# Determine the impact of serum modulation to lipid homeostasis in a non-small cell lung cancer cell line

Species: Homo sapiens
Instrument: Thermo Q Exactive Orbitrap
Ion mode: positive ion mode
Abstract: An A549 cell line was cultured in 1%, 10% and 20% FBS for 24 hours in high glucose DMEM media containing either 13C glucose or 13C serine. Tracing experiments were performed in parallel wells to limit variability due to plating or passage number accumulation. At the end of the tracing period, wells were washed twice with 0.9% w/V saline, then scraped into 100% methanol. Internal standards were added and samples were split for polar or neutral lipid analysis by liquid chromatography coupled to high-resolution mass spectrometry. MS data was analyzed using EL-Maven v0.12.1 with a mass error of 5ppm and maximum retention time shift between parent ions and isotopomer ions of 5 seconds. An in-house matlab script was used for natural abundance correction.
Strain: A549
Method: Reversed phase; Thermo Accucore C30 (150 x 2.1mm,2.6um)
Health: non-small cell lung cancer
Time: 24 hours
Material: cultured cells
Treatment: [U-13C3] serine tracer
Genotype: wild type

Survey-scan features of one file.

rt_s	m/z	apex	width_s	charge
1582	972.895	3.5e5	11	1
1583	680.633	2.9e5	9	1
1583	621.599	1.1e5	456	-
1583	824.807	1.0e5	6	1
1585	477.464	1.1e5	76	-
1585	631.193	8.6e4	26	-
1586	946.879	5.2e5	9	1
1586	775.635	4.9e5	7	1
1586	1036.924	3.3e5	11	-
1586	791.611	1.3e5	6	1
1586	240.232	9.9e4	124	-
1586	575.560	8.7e4	30	-
1586	1010.909	2.5e5	29	1
1586	371.326	1.6e5	495	-
1586	789.853	1.1e5	7	1
1587	798.712	9.1e4	8	1
1589	706.649	2.4e5	8	1
1589	418.231	8.5e4	6	-
1590	250.038	8.8e4	574	-
1591	463.130	2.9e5	913	-
1593	920.864	3.2e5	13	1
1594	628.602	1.5e5	8	-
1597	1034.911	7.0e5	9	1
1597	1039.865	8.9e4	9	1
1597	890.854	1.4e5	13	1
1600	894.848	2.0e5	11	1
1600	384.193	9.3e4	46	-
1600	591.572	8.7e4	9	-
1601	869.793	2.1e5	8	1
1601	1008.895	4.8e5	9	1
1601	1062.941	3.1e5	10	1
1606	680.632	3.5e5	8	1
1606	1376.687	8.7e4	5	-
1606	1333.322	1.7e5	5	1
1607	991.865	2.1e5	13	1
1607	843.777	1.9e5	7	1
1607	1186.288	8.5e4	47	-
1607	1331.232	2.7e5	7	1
1607	565.556	1.9e5	8	-
1608	696.665	3.4e5	9	-
